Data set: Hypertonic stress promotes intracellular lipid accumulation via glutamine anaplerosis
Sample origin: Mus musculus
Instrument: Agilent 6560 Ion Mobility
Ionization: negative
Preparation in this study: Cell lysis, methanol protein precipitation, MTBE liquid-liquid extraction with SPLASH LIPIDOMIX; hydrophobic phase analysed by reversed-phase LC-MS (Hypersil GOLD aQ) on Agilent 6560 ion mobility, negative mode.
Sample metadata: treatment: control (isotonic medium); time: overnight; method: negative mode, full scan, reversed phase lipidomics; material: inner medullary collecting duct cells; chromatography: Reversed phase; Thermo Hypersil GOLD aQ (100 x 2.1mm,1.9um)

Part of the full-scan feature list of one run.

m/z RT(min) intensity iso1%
257.139 18.11 8.8e3 -
1139.075 18.11 8.6e3 -
894.943 18.13 2.0e4 -
753.044 18.13 1.4e4 -
769.045 18.13 1.4e4 -
743.041 18.13 1.4e4 -
995.062 18.13 1.1e4 -
1023.065 18.13 1.0e4 -
1035.066 18.13 1.0e4 -
1169.078 18.13 8.5e3 -
1189.081 18.13 7.9e3 -
589.030 18.14 1.4e4 -
273.015 18.14 1.2e4 -
957.059 18.14 1.2e4 -
272.997 18.14 1.1e4 -
270.999 18.14 1.0e4 -
1079.069 18.14 9.5e3 -
166.994 18.14 8.6e3 -
198.999 18.14 8.6e3 -
515.021 18.16 1.7e4 -
244.985 18.16 1.4e4 -
557.027 18.16 1.4e4 -
843.051 18.16 1.3e4 -
1094.929 18.16 1.2e4 -
1144.926 18.16 1.2e4 -
241.008 18.16 1.2e4 -
947.059 18.18 1.2e4 -
713.494 18.18 1.1e4 -
1011.064 18.18 1.1e4 -
1073.067 18.18 9.7e3 -
543.026 18.19 1.5e4 -
737.042 18.19 1.4e4 -
923.057 18.19 1.2e4 -
1071.069 18.19 1.0e4 -
260.996 18.19 1.0e4 -
1457.029 18.19 9.6e3 -
1187.082 18.19 7.9e3 -
611.031 18.21 1.7e4 -
264.991 18.21 1.3e4 -
867.053 18.21 1.3e4 -
170.988 18.21 8.2e3 -
257.175 18.21 7.8e3 -
1449.975 18.22 1.7e4 89
297.001 18.22 1.6e4 -
697.038 18.22 1.6e4 -
615.031 18.22 1.5e4 -
665.036 18.22 1.5e4 -
727.039 18.22 1.4e4 -
245.001 18.22 1.3e4 -
835.050 18.22 1.3e4 -
1044.933 18.22 1.2e4 -
1025.066 18.22 9.9e3 -
713.038 18.24 1.4e4 -
975.061 18.24 1.1e4 -
714.013 18.24 1.1e4 -
1294.915 18.24 1.1e4 -
255.004 18.24 1.1e4 -
645.031 18.26 1.6e4 -
805.047 18.26 1.3e4 -
717.746 18.26 8.7e3 -
651.033 18.27 1.5e4 -
735.043 18.27 1.4e4 -
266.998 18.27 1.2e4 -
178.994 18.27 8.4e3 -
431.228 18.27 7.6e3 -
773.044 18.29 1.5e4 -
337.006 18.29 1.5e4 -
771.045 18.29 1.4e4 -
1089.068 18.29 9.6e3 -
1145.074 18.29 9.3e3 -
1159.077 18.29 9.2e3 -
1123.073 18.29 9.0e3 -
1027.065 18.31 1.0e4 -
1423.959 18.31 9.4e3 -
304.997 18.32 1.3e4 -
889.054 18.32 1.2e4 -
887.054 18.32 1.2e4 -
273.007 18.32 1.1e4 -
305.020 18.32 1.1e4 -
1199.083 18.32 7.9e3 -
1167.078 18.32 7.7e3 -
369.005 18.34 1.8e4 -
377.009 18.34 1.5e4 -
347.007 18.34 1.4e4 -
855.051 18.34 1.3e4 -
859.052 18.34 1.2e4 -
1194.922 18.34 1.1e4 -
1153.076 18.34 8.5e3 -
1201.082 18.34 7.7e3 -
689.038 18.36 1.5e4 -
425.013 18.36 1.4e4 -
1019.064 18.36 1.0e4 -
199.000 18.36 9.1e3 -
415.015 18.37 1.8e4 -
509.022 18.37 1.5e4 -
839.050 18.37 1.4e4 -
827.049 18.37 1.3e4 -
1404.991 18.37 1.1e4 -
1181.079 18.37 8.8e3 -
331.003 18.39 1.9e4 -
295.001 18.39 1.3e4 -
813.049 18.39 1.3e4 -
270.999 18.39 1.0e4 -
1185.082 18.39 7.6e3 -
1375.961 18.41 1.4e4 79
621.033 18.41 1.4e4 -
977.062 18.41 1.2e4 -
271.004 18.41 1.1e4 -
1111.072 18.41 8.7e3 -
111.045 18.41 7.6e3 -
655.035 18.42 1.4e4 -
254.987 18.44 1.6e4 -
917.057 18.44 1.2e4 -
257.175 18.44 7.8e3 -
513.021 18.46 1.5e4 -
631.029 18.46 1.5e4 -
949.060 18.46 1.1e4 -
1109.072 18.46 9.2e3 -
1183.079 18.46 7.6e3 -
439.014 18.47 1.5e4 -
627.031 18.47 1.5e4 -
407.010 18.47 1.4e4 -
801.047 18.47 1.3e4 -
927.947 18.47 1.0e4 -
373.186 18.47 8.4e3 -
447.018 18.49 1.7e4 -
214.995 18.49 1.0e4 -
881.053 18.51 1.2e4 -
260.999 18.51 1.1e4 -
1049.066 18.51 1.0e4 -
166.994 18.51 9.4e3 -
263.003 18.52 1.4e4 -
907.056 18.52 1.2e4 -
1007.064 18.52 1.1e4 -
299.149 18.52 7.8e3 -
333.008 18.54 1.7e4 -
431.013 18.54 1.6e4 -
831.050 18.54 1.3e4 -
919.056 18.54 1.2e4 -
467.016 18.56 1.7e4 -
343.004 18.56 1.5e4 -
337.007 18.56 1.4e4 -
255.004 18.56 1.1e4 -
229.007 18.56 9.4e3 -
215.128 18.56 8.3e3 -
304.997 18.57 1.5e4 -
305.020 18.57 1.3e4 -
885.054 18.57 1.2e4 -
571.028 18.59 1.4e4 -
779.045 18.59 1.3e4 -
271.000 18.59 1.2e4 -
1442.013 18.59 9.8e3 84
257.139 18.59 8.7e3 -
489.271 18.59 8.0e3 -
202.994 18.59 7.8e3 -
1101.071 18.61 1.0e4 -
207.005 18.61 8.1e3 -
481.017 18.62 1.6e4 -
457.016 18.62 1.5e4 -
244.995 18.62 1.5e4 -
241.005 18.62 1.3e4 -
265.009 18.62 1.0e4 -
170.988 18.62 9.0e3 -
387.201 18.62 8.3e3 -
219.003 18.64 1.1e4 -
220.985 18.64 1.1e4 -
261.000 18.64 1.1e4 -
271.017 18.64 8.7e3 -
357.190 18.64 8.5e3 -
264.991 18.66 1.5e4 -
267.005 18.66 1.2e4 -
1041.067 18.66 1.0e4 -
1085.071 18.66 9.3e3 -
1135.074 18.66 9.0e3 -
264.996 18.67 1.6e4 -
545.022 18.67 1.6e4 -
1093.070 18.67 9.5e3 -
527.023 18.69 1.5e4 -
619.030 18.71 1.5e4 -
609.030 18.71 1.4e4 -
218.988 18.71 1.2e4 -
405.014 18.72 2.2e4 -
739.042 18.72 1.4e4 -
238.995 18.72 8.5e3 -
353.008 18.74 1.6e4 -
283.003 18.74 1.5e4 -
337.028 18.74 1.3e4 -
1173.079 18.74 8.2e3 -
337.007 18.76 1.4e4 -
844.607 18.76 9.1e3 -
299.000 18.77 1.7e4 -
419.014 18.81 1.6e4 -
951.059 18.81 1.1e4 -
273.008 18.82 1.4e4 -
787.046 18.82 1.3e4 -
927.058 18.82 1.2e4 -
240.990 18.82 8.4e3 -
637.033 18.84 1.5e4 -
242.988 18.86 1.6e4 -
755.043 18.86 1.5e4 -
267.002 18.86 1.2e4 -
941.059 18.86 1.1e4 -
257.175 18.86 8.4e3 -
299.149 18.86 7.6e3 -
349.006 18.87 1.5e4 -
939.059 18.87 1.2e4 -
1057.067 18.87 1.0e4 -
709.038 18.89 1.4e4 -
985.061 18.89 1.1e4 -
260.995 18.89 8.9e3 -
317.003 18.90 1.6e4 -
212.997 18.90 1.2e4 -
154.993 18.90 8.2e3 -
335.005 18.92 1.6e4 -
825.049 18.92 1.3e4 -
1137.074 18.92 8.8e3 -
1185.082 18.92 7.7e3 -
1193.078 18.92 7.6e3 -
745.779 18.94 8.3e3 -
1165.076 18.95 8.0e3 -
241.008 18.97 1.4e4 -
253.009 18.97 8.2e3 -
381.008 18.99 1.7e4 -
224.998 18.99 1.4e4 -
687.038 18.99 1.4e4 -
255.004 18.99 1.3e4 -
270.997 18.99 1.1e4 -
1029.064 18.99 1.0e4 -
437.017 19.00 1.9e4 -
537.022 19.00 1.6e4 -
207.004 19.00 9.6e3 -
257.138 19.00 8.6e3 -
1179.077 19.00 8.1e3 -
1195.079 19.00 7.8e3 -
559.026 19.02 1.6e4 -
501.021 19.02 1.6e4 -
1432.020 19.02 1.5e4 -
178.994 19.02 9.4e3 -
369.033 19.04 1.3e4 -
897.055 19.04 1.2e4 -
1045.063 19.04 1.0e4 -
1425.977 19.04 8.0e3 87
641.033 19.05 1.6e4 -
251.002 19.05 1.1e4 -
301.004 19.07 1.9e4 -
581.024 19.07 1.6e4 -
329.005 19.07 1.5e4 -
1059.066 19.07 1.0e4 -
238.995 19.09 8.7e3 -
433.014 19.10 2.0e4 -
427.015 19.10 1.6e4 -
337.007 19.10 1.4e4 -
263.010 19.10 1.2e4 -
214.995 19.10 1.0e4 -
166.994 19.10 9.1e3 -
207.000 19.10 8.7e3 -
305.020 19.12 1.2e4 -
242.990 19.14 1.5e4 -
295.002 19.14 1.5e4 -
503.020 19.14 1.4e4 -
635.033 19.14 1.3e4 -
549.026 19.14 1.3e4 -
253.009 19.14 8.7e3 -
1189.080 19.14 8.0e3 -
204.991 19.15 2.0e4 -
677.035 19.15 1.5e4 -
244.995 19.15 1.4e4 -
234.999 19.15 1.0e4 -
127.040 19.15 8.6e3 -
519.022 19.17 1.7e4 -
451.016 19.17 1.7e4 -
271.005 19.17 1.2e4 -
279.002 19.17 1.2e4 -
212.998 19.17 1.1e4 -
491.019 19.19 1.5e4 -
567.025 19.19 1.4e4 -
759.046 19.19 1.3e4 -
781.045 19.19 1.3e4 -
219.003 19.19 1.2e4 -
711.039 19.20 1.4e4 -
1175.075 19.20 1.1e4 -
1174.049 19.20 9.2e3 -
369.003 19.22 1.8e4 -
459.017 19.22 1.4e4 -
211.000 19.22 9.5e3 -
1171.080 19.22 8.9e3 -
239.003 19.22 7.7e3 -
1015.062 19.24 1.0e4 -
265.008 19.24 9.9e3 -
154.993 19.24 8.8e3 -
250.994 19.25 1.3e4 -
170.988 19.25 8.4e3 -
206.988 19.25 8.2e3 -
1081.069 19.27 9.4e3 -
315.006 19.29 1.3e4 -
681.035 19.29 1.3e4 -
901.055 19.30 1.2e4 -
1183.080 19.30 8.0e3 -
531.020 19.32 1.6e4 -
625.033 19.32 1.5e4 -
218.988 19.32 1.1e4 -
232.985 19.32 9.7e3 -
257.175 19.32 9.1e3 -
511.023 19.34 1.5e4 -
617.028 19.34 1.2e4 -
1167.078 19.34 7.8e3 -
487.019 19.35 2.0e4 -
263.002 19.35 1.2e4 -
373.186 19.35 8.2e3 -
239.011 19.37 7.7e3 -
260.998 19.39 1.1e4 -
222.999 19.39 1.1e4 -
497.021 19.40 1.7e4 -
583.028 19.40 1.6e4 -
479.021 19.40 1.5e4 -
721.041 19.40 1.5e4 -
298.997 19.42 1.6e4 -
264.991 19.42 1.3e4 -
266.999 19.42 1.3e4 -
241.006 19.44 1.7e4 -
453.015 19.44 1.6e4 -
961.060 19.44 1.1e4 -
1103.070 19.44 9.7e3 -
745.040 19.45 1.3e4 -
262.993 19.45 1.3e4 -
202.995 19.45 8.7e3 -
403.012 19.47 1.6e4 -
489.018 19.47 1.4e4 -
905.055 19.47 1.2e4 -
231.003 19.47 1.2e4 -
263.010 19.49 1.2e4 -
223.001 19.49 9.6e3 -
238.995 19.49 7.9e3 -
313.238 19.49 7.8e3 -
804.575 19.49 7.7e3 -
359.002 19.50 2.0e4 -
445.014 19.52 1.7e4 -
389.009 19.52 1.6e4 -
1003.062 19.52 1.0e4 -
431.228 19.52 8.3e3 -
421.015 19.54 1.5e4 -
789.046 19.54 1.4e4 -
973.060 19.54 1.1e4 -
729.041 19.55 1.4e4 -
272.996 19.55 1.1e4 -
667.036 19.57 1.3e4 -
401.009 19.59 2.0e4 -
264.996 19.59 1.4e4 -
775.044 19.59 1.4e4 -
945.058 19.59 1.1e4 -
260.996 19.59 1.1e4 -
521.022 19.60 1.4e4 -
162.983 19.60 1.3e4 -
997.063 19.60 1.0e4 -
337.000 19.62 1.4e4 -
299.149 19.62 8.9e3 -
127.040 19.62 8.3e3 -
282.999 19.63 1.2e4 -
465.018 19.65 1.9e4 -
369.007 19.65 1.7e4 -
304.997 19.65 1.5e4 -
597.028 19.65 1.5e4 -
305.020 19.65 1.3e4 -
292.997 19.65 1.3e4 -
187.097 19.65 8.0e3 -
202.995 19.65 7.9e3 -
1191.075 19.65 7.7e3 -
371.009 19.67 1.7e4 -
449.016 19.67 1.6e4 -
409.010 19.67 1.4e4 -
243.004 19.67 1.0e4 -
1087.070 19.67 1.0e4 -
357.189 19.67 8.4e3 -
259.001 19.68 2.2e4 -
264.990 19.68 1.4e4 -
1167.077 19.68 8.3e3 -
279.002 19.70 1.2e4 -
369.033 19.73 1.1e4 -
255.004 19.73 1.1e4 -
1185.079 19.73 7.7e3 -
1201.082 19.73 7.6e3 -
373.186 19.75 8.3e3 -
1177.077 19.77 8.0e3 -
601.029 19.78 1.7e4 -
230.997 19.78 1.2e4 -
185.081 19.78 9.7e3 -
1097.072 19.78 9.6e3 -
205.006 19.78 9.3e3 -
821.049 19.80 1.3e4 -
251.002 19.80 1.2e4 -
265.009 19.80 9.4e3 -
327.002 19.83 1.5e4 -
657.036 19.83 1.5e4 -
283.003 19.83 1.4e4 -
271.017 19.83 9.3e3 -
206.988 19.83 7.9e3 -
242.991 19.85 1.7e4 -
666.509 19.85 8.2e3 -
369.003 19.87 1.9e4 -
251.010 19.87 9.7e3 -
